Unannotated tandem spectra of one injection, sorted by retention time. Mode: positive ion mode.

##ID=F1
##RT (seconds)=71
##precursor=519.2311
#m/e  Abundance
259.115  100
261.123  79
283.105  25
136.076  15
260.120  10
70.065  9
262.127  6
230.078  5
$$$$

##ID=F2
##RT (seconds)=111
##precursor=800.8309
#m/e  Abundance
280.096  100
540.211  25
540.714  19
283.105  16
345.074  16
410.154  10
541.209  8
363.086  7
281.099  7
410.656  6
605.191  5
261.123  3
346.078  3
282.094  2
$$$$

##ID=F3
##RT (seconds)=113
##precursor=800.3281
#m/e  Abundance
280.096  100
540.212  26
540.713  18
410.155  10
345.075  9
283.105  7
281.099  7
541.212  7
410.655  5
363.087  3
282.092  2
605.192  2
$$$$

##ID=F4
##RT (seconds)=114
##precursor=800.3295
#m/e  Abundance
280.097  100
540.211  25
540.713  16
283.106  9
410.154  9
541.213  8
281.099  6
345.074  6
410.656  3
261.123  3
670.269  2
363.088  2
282.095  2
$$$$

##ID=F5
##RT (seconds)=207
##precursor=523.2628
#m/e  Abundance
313.127  100
233.126  17
314.130  13
331.138  8
291.145  6
$$$$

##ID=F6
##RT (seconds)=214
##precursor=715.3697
#m/e  Abundance
295.096  100
313.107  95
505.232  80
331.117  69
523.243  32
506.236  22
296.099  18
314.110  16
332.118  7
249.091  7
524.248  6
267.100  6
84.960  5
$$$$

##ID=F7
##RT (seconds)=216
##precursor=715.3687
#m/e  Abundance
313.107  100
295.096  90
505.232  69
331.118  48
523.241  26
506.235  21
296.100  14
314.110  11
332.122  7
524.248  6
249.092  5
285.110  5
507.236  4
267.100  4
84.959  4
$$$$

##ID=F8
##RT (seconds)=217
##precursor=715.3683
#m/e  Abundance
313.107  100
295.097  90
505.233  68
331.118  57
523.244  21
506.235  15
296.100  12
314.109  12
84.960  7
332.121  6
249.091  5
524.247  5
285.112  4
507.237  4
267.104  3
$$$$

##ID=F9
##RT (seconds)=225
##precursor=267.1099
#m/e  Abundance
267.110  100
256.114  11
247.109  4
$$$$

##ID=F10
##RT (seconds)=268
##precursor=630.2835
#m/e  Abundance
264.102  100
386.161  25
386.664  12
347.107  8
387.164  5
265.104  5
$$$$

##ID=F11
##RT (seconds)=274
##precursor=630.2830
#m/e  Abundance
264.101  100
386.162  26
386.663  14
265.104  6
387.164  4
245.129  3
508.221  2
266.098  2
389.172  2
$$$$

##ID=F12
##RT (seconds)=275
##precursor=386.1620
#m/e  Abundance
264.101  100
301.086  15
283.075  14
120.081  9
319.098  7
245.129  7
265.104  6
140.068  4
154.073  4
$$$$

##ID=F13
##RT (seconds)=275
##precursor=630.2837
#m/e  Abundance
264.102  100
386.162  29
386.664  13
265.105  5
387.164  4
245.128  3
389.170  3
508.223  3
$$$$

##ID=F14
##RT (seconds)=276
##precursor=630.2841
#m/e  Abundance
264.102  100
386.162  20
386.664  9
265.105  6
387.163  3
245.129  3
266.098  2
$$$$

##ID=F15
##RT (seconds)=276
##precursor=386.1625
#m/e  Abundance
264.102  100
301.086  15
283.073  14
120.080  10
245.128  9
319.095  8
140.068  7
265.105  5
70.066  5
154.073  4
201.136  4
160.051  3
$$$$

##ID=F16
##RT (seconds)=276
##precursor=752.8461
#m/e  Abundance
264.102  100
508.222  17
386.162  11
508.724  9
265.104  6
386.665  5
509.226  3
266.097  2
$$$$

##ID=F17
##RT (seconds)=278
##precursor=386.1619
#m/e  Abundance
264.102  100
301.086  16
283.075  15
120.081  10
265.105  9
245.129  8
319.097  8
140.068  5
70.066  4
160.052  3
$$$$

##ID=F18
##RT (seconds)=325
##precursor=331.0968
#m/e  Abundance
285.091  100
303.101  75
321.112  37
84.959  32
150.981  28
242.035  21
168.992  17
286.094  15
304.104  12
260.047  11
123.011  8
215.074  7
187.003  7
331.097  7
322.115  6
233.085  5
86.097  5
243.041  4
242.083  4
141.021  4
237.101  4
159.012  3
107.048  3
182.971  3
$$$$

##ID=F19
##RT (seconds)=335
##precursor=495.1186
#m/e  Abundance
235.119  100
261.007  36
199.024  30
495.119  27
227.019  22
211.996  13
245.983  12
236.121  10
110.071  9
200.027  4
262.008  3
228.021  3
123.026  3
213.003  3
263.002  3
166.059  3
$$$$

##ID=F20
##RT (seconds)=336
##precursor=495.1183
#m/e  Abundance
235.119  100
199.025  36
261.007  34
227.020  26
495.118  26
211.996  14
236.122  11
245.984  10
110.071  10
213.003  6
262.010  4
228.024  4
200.028  3
207.125  3
214.011  3
263.004  2
166.062  2
171.030  2
$$$$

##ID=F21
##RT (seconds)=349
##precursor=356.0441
#m/e  Abundance
261.007  100
199.024  31
211.996  24
227.020  19
245.984  13
262.010  13
96.045  12
263.004  9
213.002  8
171.029  7
214.011  5
200.027  4
184.001  4
228.021  3
124.034  3
217.987  3
250.154  3
123.027  2
$$$$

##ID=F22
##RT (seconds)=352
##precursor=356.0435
#m/e  Abundance
261.007  100
199.024  50
211.995  41
227.019  27
245.983  26
262.009  13
96.044  13
263.003  10
213.002  10
171.030  8
214.011  7
200.027  6
230.960  5
184.001  4
123.026  4
228.022  3
124.034  3
201.020  3
246.987  3
138.050  3
217.989  3
185.008  2
247.980  2
229.016  2
151.021  2
$$$$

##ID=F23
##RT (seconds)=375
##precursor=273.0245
#m/e  Abundance
255.014  100
223.012  83
189.054  69
255.992  45
211.012  40
222.034  28
207.988  26
221.026  22
240.968  20
179.993  20
273.024  18
179.016  15
155.017  14
257.008  13
208.995  12
195.988  9
203.019  9
208.017  9
224.015  8
177.053  8
151.021  7
190.058  7
165.001  7
207.011  6
196.973  6
210.003  5
180.023  5
156.022  5
213.005  5
239.961  5
161.058  5
193.032  5
147.044  4
212.972  4
127.020  4
123.026  4
$$$$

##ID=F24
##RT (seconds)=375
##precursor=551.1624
#m/e  Abundance
291.145  100
261.024  65
551.161  24
292.148  11
246.001  10
262.029  8
243.014  6
549.128  6
197.027  4
123.066  3
$$$$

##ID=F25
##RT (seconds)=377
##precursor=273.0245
#m/e  Abundance
255.014  100
189.054  45
223.012  37
255.991  36
222.034  22
221.026  22
273.024  17
240.969  16
211.012  15
257.009  11
207.987  9
203.020  9
179.994  8
208.995  8
179.015  7
208.018  6
207.009  5
155.017  5
165.000  5
194.038  4
190.057  4
224.014  4
210.004  4
177.053  4
127.021  3
174.148  3
73.011  3
151.021  3
239.990  3
196.972  3
147.044  3
193.031  3
$$$$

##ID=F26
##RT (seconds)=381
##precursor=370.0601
#m/e  Abundance
261.007  100
110.060  65
199.024  43
211.995  26
227.019  22
245.983  18
262.010  14
370.063  11
213.002  8
263.003  7
171.030  7
200.029  6
214.010  6
230.960  4
111.063  4
217.989  4
123.026  3
228.022  3
184.000  3
138.050  3
124.034  3
$$$$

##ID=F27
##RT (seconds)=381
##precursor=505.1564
#m/e  Abundance
291.145  100
292.147  20
215.019  14
123.066  12
505.155  11
181.033  8
181.087  5
$$$$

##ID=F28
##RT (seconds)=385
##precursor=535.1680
#m/e  Abundance
291.145  100
245.030  39
183.047  38
292.148  16
535.167  16
123.067  9
246.032  6
211.043  5
181.086  5
$$$$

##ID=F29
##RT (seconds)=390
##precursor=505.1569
#m/e  Abundance
291.145  100
292.148  15
215.019  12
123.066  11
181.031  8
505.156  5
261.098  5
245.103  3
275.114  3
230.116  3
167.016  3
139.021  3
276.120  2
$$$$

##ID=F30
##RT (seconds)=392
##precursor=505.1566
#m/e  Abundance
291.145  100
292.148  15
215.019  12
123.066  10
181.031  8
505.157  6
261.098  5
275.114  4
230.116  3
245.103  3
167.016  3
139.021  2
$$$$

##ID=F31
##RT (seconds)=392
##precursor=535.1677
#m/e  Abundance
291.145  100
245.030  46
183.047  37
535.167  16
292.148  14
123.066  7
211.042  5
246.032  5
217.035  4
230.007  4
184.051  4
247.027  3
155.053  3
261.098  3
197.026  2
202.011  2
$$$$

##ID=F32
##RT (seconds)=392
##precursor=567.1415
#m/e  Abundance
291.145  100
277.002  56
567.142  55
243.969  35
292.148  13
295.144  13
295.983  12
258.994  11
120.081  7
244.972  7
123.067  7
278.004  7
261.977  5
278.998  5
245.965  4
274.002  3
$$$$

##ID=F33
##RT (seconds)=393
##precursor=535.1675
#m/e  Abundance
291.145  100
245.030  47
183.047  44
292.148  15
535.167  14
123.066  9
211.043  7
246.033  6
184.051  5
230.007  4
155.052  3
217.035  3
202.012  3
261.099  3
247.026  3
197.026  3
275.113  2
$$$$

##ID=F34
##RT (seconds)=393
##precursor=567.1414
#m/e  Abundance
291.145  100
277.002  55
567.140  48
243.968  32
292.150  13
295.984  10
258.991  7
295.144  6
278.006  6
261.979  5
123.066  5
244.973  5
278.999  5
565.124  4
245.963  3
120.080  3
274.002  2
$$$$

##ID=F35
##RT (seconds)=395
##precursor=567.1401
#m/e  Abundance
291.145  100
277.002  53
567.140  52
243.968  39
292.149  14
295.984  12
258.993  7
278.004  7
278.999  6
123.066  6
244.972  6
261.978  4
565.121  3
245.966  3
214.012  3
275.114  3
261.099  2
210.990  2
213.003  2
211.996  2
$$$$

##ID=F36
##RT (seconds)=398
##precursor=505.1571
#m/e  Abundance
291.145  100
292.148  16
215.019  14
503.137  12
123.067  11
505.154  11
181.031  8
261.098  4
181.085  4
245.103  4
275.112  4
317.055  4
230.115  3
$$$$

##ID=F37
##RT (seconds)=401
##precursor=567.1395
#m/e  Abundance
291.145  100
277.002  59
567.139  43
243.968  39
292.148  15
258.991  8
278.005  7
244.972  6
261.978  6
123.066  6
278.998  5
245.965  4
213.003  3
210.988  3
211.995  2
259.997  2
230.006  2
$$$$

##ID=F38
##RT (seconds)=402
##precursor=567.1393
#m/e  Abundance
291.145  100
277.002  63
567.139  46
243.968  41
292.148  15
258.991  8
278.005  8
244.972  7
278.998  6
261.979  6
123.066  5
245.964  4
213.003  3
210.988  3
211.995  2
259.997  2
$$$$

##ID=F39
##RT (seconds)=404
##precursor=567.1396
#m/e  Abundance
291.145  100
277.002  63
567.139  44
243.967  41
292.148  15
258.991  8
278.004  8
244.972  7
261.979  6
278.998  6
123.066  5
245.964  4
213.003  3
210.988  3
259.997  3
211.995  2
225.003  2
$$$$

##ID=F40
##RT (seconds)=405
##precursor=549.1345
#m/e  Abundance
274.002  100
549.136  38
231.991  30
275.998  24
275.005  18
291.145  18
227.010  9
261.007  9
501.072  8
233.988  8
531.119  8
199.023  7
184.996  5
232.995  4
230.984  4
198.004  3
$$$$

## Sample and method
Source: Burkholderia
Mass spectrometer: impact
Sample: medium: LB; extract: ethyl acetate; time: 24 h; strain: Burkholderia cenocepacia J2315
Title: Burkholderia trimethoprim LB
